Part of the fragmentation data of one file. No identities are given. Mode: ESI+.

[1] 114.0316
(71.026, 100),(97.005, 69),(97.018, 10),(69.010, 3)

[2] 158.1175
(114.971, 100),(128.951, 89),(135.945, 72),(158.117, 69),(55.935, 56),(153.956, 21),(107.951, 19),(146.961, 18),(90.948, 15),(117.935, 14),(106.992, 10),(73.945, 9),(72.937, 9),(88.968, 8)

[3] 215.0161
(194.941, 100),(195.995, 48),(192.964, 43),(190.985, 36),(194.117, 18),(215.016, 15),(180.068, 11),(195.912, 6),(195.138, 5),(172.973, 5),(55.055, 5),(91.054, 5),(195.102, 5),(50.975, 4)

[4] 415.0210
(194.940, 100),(195.990, 20),(265.938, 7),(378.999, 6),(195.087, 5),(56.924, 5),(94.090, 4),(141.910, 4)

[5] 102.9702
(97.007, 100),(84.960, 95),(78.997, 70),(60.986, 47),(62.929, 28),(99.003, 22),(70.898, 21),(61.928, 20),(70.001, 20),(54.080, 3),(72.937, 3)

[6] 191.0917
(166.945, 100),(184.956, 56),(169.034, 11),(167.055, 10),(69.048, 7),(70.958, 6),(168.925, 5),(186.936, 5),(151.024, 5),(171.027, 4),(173.918, 3),(150.951, 2),(153.016, 2),(56.943, 2)

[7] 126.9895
(69.050, 100),(69.997, 58),(68.020, 9),(73.056, 8),(85.007, 7),(111.125, 6)

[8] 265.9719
(194.940, 100),(195.991, 31),(69.955, 27),(252.928, 24),(116.966, 24),(80.945, 21),(70.072, 17),(195.087, 13),(214.001, 13),(77.042, 12),(242.943, 11),(240.964, 11),(156.997, 7),(63.942, 4)

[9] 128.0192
(84.080, 100),(97.007, 78),(88.952, 56),(78.997, 44),(71.929, 13),(84.960, 9),(68.982, 9),(120.023, 9),(86.993, 8),(60.987, 8),(105.003, 4),(70.982, 4),(83.049, 3),(60.958, 3)

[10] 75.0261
(75.026, 100),(62.990, 43),(61.982, 6),(60.003, 5),(58.995, 1),(65.006, 1)

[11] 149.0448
(73.047, 100),(75.026, 72),(91.057, 71),(93.037, 45),(65.039, 42),(116.966, 32),(80.945, 27),(121.028, 24),(61.011, 17),(149.044, 15),(121.039, 12),(139.982, 11),(133.014, 9),(98.955, 6)

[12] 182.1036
(116.966, 100),(139.982, 71),(80.945, 53),(98.955, 17),(156.997, 15),(105.033, 9),(132.958, 8),(155.975, 7),(55.055, 6),(114.971, 5),(96.937, 5),(177.956, 4),(114.948, 4),(178.949, 3)
